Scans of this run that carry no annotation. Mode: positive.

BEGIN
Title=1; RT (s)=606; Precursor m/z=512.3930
89.0569: 15
89.0639: 11
103.0573: 10
131.0735: 8
133.0855: 100
134.0937: 8
138.0742: 14
170.9797: 17
177.1059: 8
177.1155: 10
221.1372: 15
239.1595: 8
245.1182: 8
262.1609: 10
265.1927: 17
320.1095: 8
327.2007: 36
328.2081: 8
331.2199: 12
343.1846: 8
389.1167: 9
390.1218: 10
425.1961: 11
468.3321: 16
469.2997: 11
477.3070: 11
494.3222: 11
495.3252: 9
END

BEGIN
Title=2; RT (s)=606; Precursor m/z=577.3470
113.0591: 47
123.0880: 80
139.0844: 32
215.1724: 46
224.2141: 69
253.1071: 34
282.2625: 29
293.1134: 42
299.2009: 35
302.0654: 34
312.1979: 39
318.2490: 32
321.1335: 33
328.2643: 41
333.4145: 67
339.2445: 46
407.2120: 40
420.7956: 40
435.7636: 95
468.8709: 100
475.2089: 35
476.3626: 33
497.1827: 34
531.3330: 39
533.2775: 31
538.1693: 65
558.8221: 32
561.7573: 34
END

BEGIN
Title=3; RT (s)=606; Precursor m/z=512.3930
89.0569: 31
89.0622: 92
123.1231: 14
133.0843: 100
133.0938: 78
177.1153: 64
210.0734: 16
220.1434: 15
225.1040: 15
239.1470: 15
271.1119: 21
281.2192: 28
293.1444: 14
327.1978: 18
327.2076: 53
341.1920: 16
348.1703: 17
349.1801: 18
350.1760: 17
372.7147: 14
405.3161: 20
425.3047: 20
435.2023: 23
450.3752: 16
453.3113: 16
481.8552: 18
494.3055: 46
494.3322: 34
END

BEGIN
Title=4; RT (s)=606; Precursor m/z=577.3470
139.0366: 37
163.1224: 97
217.0808: 40
223.1274: 51
299.2133: 43
309.1900: 41
314.1782: 40
357.2707: 64
358.2419: 49
363.2208: 45
380.2411: 45
404.3284: 43
413.2269: 40
447.3166: 48
448.1919: 43
471.2639: 40
473.2321: 52
477.3767: 80
506.1647: 38
534.2928: 45
535.3367: 53
536.2310: 43
537.1358: 100
537.1551: 49
537.2805: 93
542.2924: 69
550.3184: 58
559.3428: 59
END

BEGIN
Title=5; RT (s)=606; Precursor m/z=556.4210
89.0608: 42
133.0860: 100
133.0959: 57
174.2254: 17
177.1091: 29
177.1172: 16
191.1503: 11
195.1254: 15
218.1326: 13
248.1437: 16
257.2511: 17
258.2502: 12
279.1277: 13
283.1676: 12
283.1942: 13
306.1510: 10
327.2051: 25
329.1842: 13
355.2046: 12
371.2321: 59
414.2225: 14
450.0032: 19
452.2708: 19
478.2919: 11
478.7884: 13
498.3386: 10
515.1711: 12
538.8268: 15
END

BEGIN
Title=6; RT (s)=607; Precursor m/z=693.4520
168.1430: 22
181.1263: 26
184.0794: 35
191.1068: 32
205.0829: 35
208.1740: 26
288.2020: 43
326.1719: 28
349.2476: 45
375.9395: 26
376.1620: 29
429.3076: 28
475.2359: 36
514.8181: 29
524.3057: 41
531.8566: 30
539.8077: 25
541.1904: 28
545.3086: 38
613.3425: 24
634.3760: 24
643.4091: 100
643.8698: 29
647.3858: 26
664.3868: 23
665.5433: 49
676.3376: 32
676.3607: 28
END

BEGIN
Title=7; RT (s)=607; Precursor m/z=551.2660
103.0819: 23
123.0560: 19
123.0827: 19
206.1544: 21
236.1677: 19
240.1086: 19
284.1110: 19
286.1395: 28
305.2691: 21
323.3267: 21
377.1780: 22
395.6618: 25
399.1880: 19
425.3044: 21
427.3353: 31
431.3444: 19
465.9492: 19
472.8596: 34
479.2855: 19
488.2874: 25
491.2739: 100
493.2851: 44
511.2296: 31
511.3307: 30
515.3687: 23
516.3249: 19
533.3105: 33
534.3821: 24
END

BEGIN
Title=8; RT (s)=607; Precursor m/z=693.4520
81.0714: 48
193.1214: 44
209.1207: 37
296.2256: 100
309.1815: 38
414.2162: 31
425.2090: 32
447.3045: 64
456.9073: 40
465.2382: 39
508.7739: 57
514.2494: 32
525.1988: 34
533.3931: 47
540.8715: 41
608.3485: 39
634.4659: 41
636.3329: 36
645.7361: 32
651.3721: 91
653.3632: 67
653.3834: 40
654.6287: 36
671.4754: 57
672.3939: 31
675.3654: 46
676.3973: 65
685.8760: 44
END

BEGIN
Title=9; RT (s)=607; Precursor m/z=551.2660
89.0697: 61
138.0965: 39
157.0479: 38
170.1249: 46
186.0989: 38
229.1267: 43
239.1385: 37
273.1956: 31
273.2219: 44
275.1617: 43
286.1678: 45
306.2032: 35
310.1045: 31
313.1086: 38
349.2906: 52
368.2672: 39
370.1693: 38
416.9849: 46
421.2610: 30
463.2169: 38
464.1898: 37
467.2790: 33
493.3328: 46
511.3449: 46
512.5927: 45
515.2950: 47
533.3307: 100
534.3055: 71
END

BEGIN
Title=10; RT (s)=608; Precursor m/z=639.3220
84.0835: 32
135.1218: 30
153.1158: 30
230.1364: 24
231.1044: 27
266.1579: 36
276.1240: 32
295.1634: 67
327.1656: 38
335.0329: 32
335.2436: 26
347.1970: 24
366.2789: 39
371.9284: 26
374.1673: 30
417.1783: 39
431.6858: 100
444.2310: 28
466.1886: 32
477.7939: 28
528.3206: 30
554.4065: 27
570.0819: 27
591.7309: 34
595.3731: 48
603.4061: 36
605.3016: 41
630.8884: 29
END

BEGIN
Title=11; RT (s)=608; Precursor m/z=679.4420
126.0205: 3
151.1226: 10
217.1331: 3
231.1481: 3
238.1605: 3
286.1791: 3
293.2293: 4
331.1534: 2
361.2784: 2
368.1932: 2
421.1668: 2
426.2216: 2
427.2218: 4
453.3605: 2
473.7499: 3
484.3276: 3
558.6352: 3
575.2719: 2
602.3579: 3
622.9694: 2
628.4727: 2
639.3256: 2
644.4037: 6
650.4791: 4
651.4380: 3
662.4105: 3
662.9692: 4
679.4469: 100
END

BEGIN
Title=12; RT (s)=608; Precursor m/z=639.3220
97.0676: 25
175.1024: 22
195.0623: 25
199.1297: 26
203.0109: 24
205.1268: 31
233.1668: 26
256.9047: 23
291.1528: 22
314.1541: 27
322.1248: 26
327.1373: 32
340.2273: 33
344.2241: 26
378.2612: 22
436.1767: 23
473.7601: 30
477.2512: 27
532.3663: 29
545.0132: 100
552.2604: 22
578.3654: 34
599.2061: 22
603.3888: 23
603.4227: 23
603.4663: 22
611.3327: 57
615.9015: 28
END

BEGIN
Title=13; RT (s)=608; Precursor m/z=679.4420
166.0963: 85
284.2893: 93
367.2230: 50
371.1562: 50
386.2000: 91
398.1983: 52
408.2628: 70
452.2166: 59
453.3907: 54
481.1279: 50
491.8478: 78
516.7843: 52
530.1930: 54
533.2938: 76
555.3631: 52
560.1208: 65
564.2973: 98
578.3125: 65
583.3428: 74
583.4082: 50
606.3633: 57
619.4152: 61
635.3644: 57
641.3744: 80
648.4725: 54
657.4084: 52
661.4169: 73
663.3047: 100
END

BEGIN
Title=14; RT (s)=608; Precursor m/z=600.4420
89.0600: 64
89.0663: 38
90.0622: 13
133.0740: 12
133.0856: 96
133.0927: 17
177.1019: 36
177.1161: 48
221.1467: 39
233.0129: 18
244.1574: 15
265.1672: 16
323.1808: 15
326.7078: 14
371.1642: 31
377.2779: 15
383.2826: 13
411.0522: 24
415.2614: 100
416.2666: 29
440.3305: 13
463.2818: 14
483.2007: 17
489.7858: 15
520.2684: 17
538.2043: 16
559.2927: 23
583.3836: 13
END

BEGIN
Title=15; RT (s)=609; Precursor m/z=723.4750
97.0339: 41
197.1125: 38
223.1649: 45
246.2244: 45
306.1909: 31
369.1480: 34
372.1716: 30
375.2439: 47
399.2753: 34
480.3085: 31
515.3948: 40
524.3057: 34
553.3622: 100
563.4495: 31
588.6417: 31
595.2687: 35
597.0148: 74
621.3967: 77
625.3232: 58
642.7737: 34
646.4951: 32
660.9241: 35
663.3529: 32
664.2275: 36
665.3578: 41
706.2512: 33
706.4324: 38
706.4677: 45
END

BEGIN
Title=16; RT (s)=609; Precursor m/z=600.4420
85.0981: 23
89.0606: 34
131.0683: 19
133.0829: 84
133.0938: 28
134.0896: 20
177.1129: 26
221.1328: 20
273.1975: 22
328.1991: 20
333.1714: 23
386.2504: 17
404.2918: 21
415.2595: 100
457.3371: 25
482.2835: 25
484.2834: 28
518.5508: 18
522.9337: 31
529.8608: 18
541.3538: 19
542.3049: 19
559.2013: 23
559.2968: 26
560.1222: 22
583.3243: 19
583.4608: 36
584.4339: 20
END

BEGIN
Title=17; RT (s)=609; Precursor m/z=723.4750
123.0837: 37
185.1552: 38
221.1417: 100
236.2161: 45
251.1762: 37
255.0700: 33
266.1804: 35
349.2101: 33
381.1740: 71
395.2641: 34
397.3295: 40
398.2223: 44
411.2563: 50
454.2684: 38
457.1626: 49
468.2346: 50
469.8350: 35
494.3084: 54
496.2421: 34
520.4495: 56
576.4113: 34
616.3633: 34
623.3176: 34
626.8602: 59
649.2984: 43
663.3187: 38
664.3706: 40
715.4288: 66
END

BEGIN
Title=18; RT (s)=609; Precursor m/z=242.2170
74.0649: 23
77.0419: 10
102.0902: 73
103.0537: 11
107.0808: 11
113.1093: 15
116.1066: 100
117.1129: 10
124.0837: 13
130.1233: 10
131.0871: 20
134.0975: 11
135.0839: 11
139.1094: 11
145.1362: 10
146.1015: 11
153.0303: 14
156.0328: 14
158.1129: 10
161.1097: 22
172.1736: 15
173.1234: 16
189.0428: 15
198.1247: 10
201.0697: 36
212.0772: 13
224.2464: 10
225.1633: 15
END

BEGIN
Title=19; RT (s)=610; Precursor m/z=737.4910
112.0822: 16
116.0487: 17
175.1433: 24
225.0911: 22
244.1730: 26
261.1455: 20
336.1916: 44
364.1594: 16
371.1650: 21
393.2844: 20
398.2425: 21
415.1937: 24
447.2373: 24
511.3492: 17
565.4598: 36
571.3307: 15
576.8129: 26
606.8444: 32
615.3030: 52
618.3241: 38
640.3563: 27
655.3586: 19
667.9432: 100
696.3946: 30
701.3762: 23
705.4781: 17
709.2127: 18
720.4023: 27
END

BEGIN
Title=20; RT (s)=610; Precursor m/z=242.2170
55.0566: 13
71.0514: 17
84.0378: 14
89.0804: 18
91.0497: 14
102.0924: 100
103.0904: 17
112.1145: 18
116.1056: 62
117.0638: 17
117.0747: 23
129.0682: 15
130.1197: 80
134.0684: 17
144.0718: 14
155.0759: 14
155.0851: 21
160.1156: 14
172.0838: 16
172.1013: 22
181.0983: 42
185.0477: 14
185.0971: 19
201.1344: 26
214.0999: 14
224.2392: 36
227.1464: 17
228.1512: 14
END

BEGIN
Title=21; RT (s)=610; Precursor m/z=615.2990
123.1153: 67
138.1047: 61
303.1386: 93
309.1857: 100
374.2425: 54
388.2289: 94
408.2607: 94
467.8528: 88
501.2674: 64
556.3533: 68
598.3940: 60
END

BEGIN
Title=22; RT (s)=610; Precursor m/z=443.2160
93.0741: 40
97.0711: 43
138.0655: 22
146.1040: 46
160.0819: 23
162.1267: 33
162.1359: 22
185.1417: 53
188.1196: 36
219.0948: 23
245.2089: 26
246.1015: 26
257.2236: 28
260.1666: 26
272.2234: 23
275.1120: 55
277.1673: 22
286.2226: 26
293.1640: 32
301.1324: 31
317.2337: 28
326.2171: 35
333.2122: 25
343.2138: 23
385.2413: 23
403.2975: 41
426.2137: 22
443.2102: 100
END

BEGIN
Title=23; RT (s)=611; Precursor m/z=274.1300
87.0311: 4
88.0781: 8
99.0410: 6
105.0711: 29
106.9988: 4
109.0998: 5
119.0907: 4
123.0835: 4
123.1212: 6
131.0893: 6
136.1237: 5
137.9617: 4
151.0640: 5
158.1026: 7
160.0776: 5
162.0107: 7
177.1216: 5
179.0894: 7
182.1006: 100
199.0564: 5
202.1662: 6
213.1525: 6
233.1358: 7
244.1743: 6
256.1845: 7
259.1313: 6
259.1536: 6
260.0955: 5
END

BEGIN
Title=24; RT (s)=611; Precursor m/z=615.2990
130.0577: 45
159.1237: 66
175.1071: 49
229.1271: 62
306.1969: 57
358.2740: 65
387.1252: 57
488.1306: 61
503.1594: 45
505.0545: 49
534.2590: 100
597.3083: 48
597.3632: 56
597.4025: 61
END

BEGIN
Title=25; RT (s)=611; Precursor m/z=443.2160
108.0831: 35
123.0790: 31
153.1294: 37
187.1501: 81
194.1261: 32
213.0549: 31
228.1079: 29
245.7535: 31
259.2513: 83
273.1305: 53
293.2432: 51
295.1713: 36
304.0359: 31
311.0352: 36
319.1568: 37
324.1900: 33
326.1970: 29
351.2350: 31
356.9232: 29
360.2709: 33
381.2951: 38
385.2356: 31
402.2299: 55
402.2746: 46
403.2485: 63
416.1954: 31
418.1679: 31
419.2453: 100
END

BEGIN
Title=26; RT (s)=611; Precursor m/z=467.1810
123.0810: 11
124.0991: 7
133.0919: 20
155.0672: 4
175.1519: 6
182.1250: 4
195.1274: 9
198.9629: 42
229.0285: 6
242.9517: 34
242.9622: 15
243.9645: 7
267.1241: 4
280.1080: 6
310.7074: 7
311.0784: 17
311.0902: 21
311.1004: 12
329.2645: 5
336.2181: 4
340.8020: 7
355.0828: 100
356.0990: 5
385.1778: 14
439.2520: 7
449.2384: 6
450.3028: 8
450.3151: 12
END

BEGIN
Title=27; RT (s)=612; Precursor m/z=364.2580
112.1144: 5
113.1036: 6
121.1009: 8
166.1635: 16
176.1051: 7
186.1332: 6
192.1369: 4
201.1673: 4
207.1340: 6
207.1469: 9
208.1493: 9
218.1152: 4
256.1893: 9
261.1805: 6
261.2361: 5
262.2174: 100
263.2111: 6
263.2278: 10
278.0781: 7
280.2283: 30
280.2387: 12
281.2249: 4
281.2380: 8
305.1393: 5
319.2464: 6
323.2156: 11
333.1335: 6
346.2664: 7
END

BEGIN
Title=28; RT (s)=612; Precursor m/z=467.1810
121.0329: 5
133.0881: 7
149.0951: 6
155.0408: 7
160.1165: 6
170.0640: 5
198.9653: 57
198.9792: 11
224.9398: 6
242.9534: 28
248.2501: 6
250.0949: 5
303.1674: 5
307.1512: 6
311.0886: 26
311.0980: 8
312.0919: 6
312.1035: 8
322.1608: 10
323.2498: 6
355.0816: 100
356.0921: 11
356.1056: 6
375.2888: 7
385.1747: 26
385.1877: 14
400.7179: 6
450.3102: 13
END

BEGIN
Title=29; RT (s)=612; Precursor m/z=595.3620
81.0771: 92
113.0880: 49
114.0586: 52
143.1088: 41
189.0519: 51
204.1800: 100
328.1927: 59
335.2241: 75
350.2004: 44
355.0812: 43
358.2085: 54
372.7340: 52
409.1172: 56
410.2841: 52
431.1415: 43
431.3170: 92
440.4636: 56
444.9644: 57
454.3033: 46
470.7820: 90
473.8270: 41
481.9434: 43
483.3333: 44
525.7700: 54
530.6801: 73
572.6915: 43
577.3019: 48
589.3641: 56
END

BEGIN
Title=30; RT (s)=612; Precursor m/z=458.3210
71.0954: 13
79.0574: 12
89.0588: 12
89.0664: 11
98.0987: 7
121.0673: 32
133.0901: 22
155.0950: 7
165.0870: 14
165.0961: 22
177.1171: 8
203.1892: 7
209.1165: 7
218.1706: 6
247.2133: 10
291.2399: 14
296.2236: 14
307.2321: 8
315.1870: 32
316.1811: 10
339.3229: 100
339.3396: 73
340.3306: 30
340.3470: 9
341.2675: 8
395.1866: 7
423.2402: 8
458.3231: 16
END

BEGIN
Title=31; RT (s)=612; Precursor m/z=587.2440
123.0457: 5
123.0877: 6
180.1091: 3
244.2213: 3
283.0968: 15
284.0967: 5
301.2221: 6
313.2029: 4
319.2015: 5
327.1580: 100
327.1832: 10
328.1425: 6
328.1672: 10
333.1711: 4
346.2293: 5
352.0650: 4
353.2223: 4
428.2585: 7
435.2432: 5
441.3104: 4
442.2881: 5
467.2002: 5
486.1208: 4
487.8079: 6
542.3556: 4
545.3452: 5
569.3097: 6
569.4142: 5
END

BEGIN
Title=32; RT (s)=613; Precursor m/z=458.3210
67.0602: 7
89.0583: 17
107.0885: 5
121.0609: 7
121.0674: 19
133.0878: 38
159.1197: 7
165.0931: 17
191.0674: 7
209.1163: 10
209.1252: 5
246.1523: 9
247.2033: 8
248.2225: 18
259.1747: 6
265.1649: 9
291.2297: 7
294.1512: 6
307.1818: 6
315.1850: 34
321.1151: 6
339.3277: 100
340.3291: 9
342.2476: 7
423.2777: 5
424.2887: 7
440.3304: 9
458.3146: 41
END

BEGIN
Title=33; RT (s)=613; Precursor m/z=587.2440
112.1171: 5
123.0797: 4
128.0756: 3
133.1043: 5
136.0955: 3
177.1327: 3
185.1194: 3
192.1909: 4
213.1341: 6
283.0958: 16
303.1431: 3
310.2379: 4
325.1422: 3
327.1609: 100
328.1604: 9
335.2328: 4
371.1684: 3
426.1609: 4
452.3977: 4
461.6956: 3
463.3154: 5
489.3085: 3
498.3718: 3
500.7921: 4
507.3260: 4
551.3575: 5
559.8867: 4
560.3564: 7
END

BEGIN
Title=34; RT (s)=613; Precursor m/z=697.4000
69.0376: 40
180.1434: 31
300.9701: 85
319.2017: 27
371.1678: 63
383.2182: 37
400.2542: 75
408.2145: 26
419.7090: 26
464.3636: 40
505.2756: 31
507.7924: 64
516.2762: 33
524.2753: 100
534.3671: 35
542.9176: 27
548.3375: 25
548.3662: 25
561.2932: 70
568.8276: 37
584.3879: 25
593.3346: 51
595.3947: 48
619.1376: 50
643.3705: 52
654.3748: 31
674.4825: 26
680.4219: 99
END

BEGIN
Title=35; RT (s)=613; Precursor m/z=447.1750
113.0203: 18
122.0749: 34
123.0762: 29
134.0643: 20
139.0448: 21
142.1264: 40
180.1436: 40
181.0887: 20
191.1512: 36
237.1150: 21
245.1541: 24
271.1779: 20
317.2817: 36
324.2061: 20
335.1979: 35
338.1887: 22
365.1398: 85
366.1387: 25
366.1735: 100
366.1991: 36
389.2602: 30
396.6804: 21
398.1163: 34
407.2207: 21
411.2244: 26
429.2444: 46
429.3155: 32
430.2469: 25
END

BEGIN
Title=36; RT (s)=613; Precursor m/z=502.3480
89.0621: 50
93.0767: 24
121.0626: 12
121.0696: 45
122.0673: 13
133.0842: 90
162.1041: 15
165.0941: 47
209.1172: 37
221.1438: 12
247.2003: 14
288.2009: 18
291.2222: 20
291.2362: 53
303.1555: 14
313.1959: 16
329.6897: 14
354.7433: 21
359.2013: 15
359.2156: 16
379.1259: 15
379.1402: 17
379.1667: 22
380.1212: 100
381.1268: 31
382.1809: 20
387.1432: 12
488.8252: 15
END

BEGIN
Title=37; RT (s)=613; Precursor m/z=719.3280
145.0893: 5
188.1288: 4
211.1375: 5
347.2162: 5
368.7380: 7
371.1609: 100
371.1749: 46
372.1800: 25
373.0334: 4
390.2253: 5
411.2642: 5
427.2736: 7
492.8535: 7
516.2999: 4
529.2297: 4
547.2877: 4
581.1392: 13
594.3130: 6
634.9078: 6
637.3762: 7
652.8348: 5
656.4924: 4
674.3746: 8
676.3413: 4
701.3242: 4
701.3518: 5
701.4401: 5
702.3511: 6
END

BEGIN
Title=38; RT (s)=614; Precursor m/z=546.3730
85.1027: 33
89.0504: 25
89.0621: 64
93.0691: 24
121.0663: 48
131.0749: 49
133.0841: 100
133.0902: 33
137.1297: 26
147.0835: 27
165.0874: 27
167.1136: 26
191.1042: 26
259.1598: 26
291.2326: 99
292.2285: 24
371.1738: 42
383.1183: 33
383.1296: 36
409.2486: 30
418.3226: 42
495.8043: 58
501.3820: 52
506.2477: 49
506.3167: 24
528.3361: 42
529.3764: 40
529.4172: 27
END

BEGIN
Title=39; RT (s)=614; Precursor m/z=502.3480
89.0616: 17
121.0655: 47
133.0858: 77
165.0884: 19
165.0941: 38
165.1035: 16
178.1143: 16
195.1274: 12
209.1207: 14
247.2083: 91
250.1890: 29
259.1614: 15
291.2341: 25
292.2393: 22
359.2061: 55
365.2490: 15
371.1635: 12
379.1584: 13
380.1259: 100
380.1722: 28
381.3727: 14
389.6974: 12
420.1359: 18
421.1526: 27
457.3162: 15
461.2312: 16
466.3024: 16
484.3594: 14
END

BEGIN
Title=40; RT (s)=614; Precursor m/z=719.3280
126.0971: 3
315.2053: 2
323.1865: 4
330.2136: 2
333.2245: 4
346.2207: 3
371.1515: 31
371.1660: 100
372.1701: 7
434.8712: 2
460.2576: 3
481.3457: 3
488.8349: 2
514.2496: 3
526.3694: 3
538.3297: 3
538.4319: 2
560.4504: 4
629.3896: 9
633.7136: 3
636.4003: 2
638.3817: 3
678.3525: 5
685.2051: 2
690.4340: 5
699.7484: 3
702.3796: 3
702.4336: 8
END

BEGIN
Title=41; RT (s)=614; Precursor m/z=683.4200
165.1133: 60
220.2229: 37
239.1715: 65
258.1685: 44
331.2099: 100
335.2295: 36
401.9982: 67
403.1856: 41
421.2097: 47
466.2496: 69
475.2742: 36
491.2861: 48
503.3021: 36
553.2127: 43
564.2359: 39
587.3596: 37
593.2440: 51
607.3431: 41
616.6815: 85
625.2993: 43
636.2759: 64
647.2952: 49
665.3883: 40
665.4490: 61
666.3796: 40
666.4130: 81
668.8661: 56
671.5161: 55
END

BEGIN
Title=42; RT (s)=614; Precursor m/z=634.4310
71.0882: 22
89.0571: 17
89.0647: 27
133.0829: 63
133.0921: 57
137.1003: 21
165.0907: 18
175.0961: 22
177.1110: 66
191.1208: 45
221.1404: 46
239.0931: 18
279.1690: 22
289.2454: 24
291.2336: 60
292.2391: 18
309.1978: 20
323.2189: 18
339.1900: 22
395.2741: 23
414.1943: 19
431.2937: 17
447.2509: 19
535.0507: 35
617.4154: 30
617.4375: 75
618.4322: 39
634.4310: 100
END

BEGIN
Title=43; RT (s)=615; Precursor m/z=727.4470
193.1318: 95
227.1423: 56
260.2092: 42
298.1913: 39
318.1906: 38
359.2599: 86
386.1205: 35
415.3773: 41
479.2610: 42
481.4620: 42
496.7460: 52
513.2800: 51
523.8392: 42
539.3892: 43
550.2532: 72
554.8465: 41
557.3188: 76
559.2993: 59
576.3314: 100
593.7445: 46
605.3213: 44
605.9259: 37
620.3110: 38
648.3090: 46
669.3270: 59
687.3806: 35
692.9227: 58
709.4029: 62
END

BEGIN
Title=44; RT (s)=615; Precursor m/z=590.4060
89.0623: 34
117.0989: 19
121.0693: 31
133.0878: 82
136.1246: 22
147.0819: 13
165.0876: 18
175.1026: 15
177.1086: 33
177.1333: 12
206.1567: 12
209.1143: 26
209.1274: 12
247.2022: 18
247.2161: 15
273.2191: 14
291.2350: 100
292.2318: 30
317.2573: 15
335.2584: 17
335.2745: 14
422.7264: 15
463.1989: 21
508.2755: 13
525.3729: 14
573.3839: 13
573.4183: 20
590.4033: 44
END

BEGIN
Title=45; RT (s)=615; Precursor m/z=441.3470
93.0753: 32
95.0846: 50
95.0960: 30
105.0704: 39
107.0848: 30
109.1027: 37
119.0868: 43
121.1040: 35
133.1048: 44
135.1172: 100
137.1327: 34
147.1158: 41
149.1332: 42
161.1362: 60
163.1473: 44
175.1505: 64
187.1508: 48
189.1690: 36
201.1629: 39
201.1738: 35
203.1810: 43
215.1827: 32
229.2006: 71
245.2028: 31
247.2115: 42
269.2299: 54
423.3599: 77
424.3649: 30
END

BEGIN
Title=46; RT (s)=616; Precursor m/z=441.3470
81.0721: 53
95.0866: 100
109.1009: 46
111.0791: 30
119.0878: 35
121.0985: 27
133.1115: 28
135.1166: 60
147.1138: 32
147.1211: 41
149.1378: 51
161.1356: 77
163.1460: 45
173.1297: 28
175.1537: 34
177.1636: 57
189.1649: 61
201.1673: 49
203.1786: 27
203.1903: 37
213.1658: 27
215.1851: 37
227.1759: 31
229.1939: 65
247.2112: 38
257.2278: 40
288.2452: 30
423.3577: 42
END

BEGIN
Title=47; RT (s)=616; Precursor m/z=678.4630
89.0578: 18
89.0672: 14
131.0698: 6
133.0883: 100
165.0893: 13
177.1068: 9
177.1161: 22
221.1432: 9
237.1474: 6
247.2043: 9
255.1643: 8
265.1812: 9
291.2292: 14
291.2399: 22
309.1968: 7
317.2350: 7
317.2520: 8
335.2549: 8
353.2206: 7
508.3546: 6
536.3203: 6
538.3085: 7
661.4428: 34
661.4658: 36
661.4821: 12
662.4446: 13
662.4722: 9
662.5049: 5
END

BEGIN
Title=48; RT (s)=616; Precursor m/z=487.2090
319.1355: 3
365.1483: 100
383.1573: 2
429.3284: 2
END

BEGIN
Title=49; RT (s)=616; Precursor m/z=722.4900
87.0472: 38
89.0627: 38
131.0724: 22
133.0912: 71
149.0979: 22
175.1042: 21
177.1110: 73
219.1266: 22
221.1297: 30
237.1848: 22
247.2091: 19
291.2297: 53
291.2425: 75
292.2396: 20
325.2158: 25
335.2688: 42
335.2856: 21
343.2151: 21
353.2227: 30
495.3850: 25
520.7532: 55
541.8505: 20
579.3448: 23
704.2905: 19
704.4702: 23
705.4755: 100
706.4901: 96
714.3265: 30
END

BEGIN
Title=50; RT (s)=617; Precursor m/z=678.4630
87.0454: 13
89.0596: 52
121.0671: 21
131.0724: 12
133.0807: 48
133.0894: 100
135.0862: 13
177.1146: 46
177.1224: 14
182.0789: 13
209.1169: 17
223.1496: 11
247.2073: 42
273.2303: 13
291.2207: 18
291.2320: 30
291.2431: 11
292.2356: 17
309.1904: 15
316.2073: 14
335.2634: 19
525.7781: 11
535.3157: 33
618.4084: 11
661.4415: 55
661.4692: 40
662.4459: 52
662.4823: 13
END

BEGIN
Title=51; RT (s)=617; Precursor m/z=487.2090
319.1279: 4
319.1430: 12
320.1500: 2
365.1469: 100
383.1588: 2
END

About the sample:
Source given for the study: cover crops
Preparation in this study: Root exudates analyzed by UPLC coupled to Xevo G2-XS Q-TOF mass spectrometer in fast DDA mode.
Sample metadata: material: root exudate
Data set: CoverCrop RootExudates LCMS/MS DDA
Accession: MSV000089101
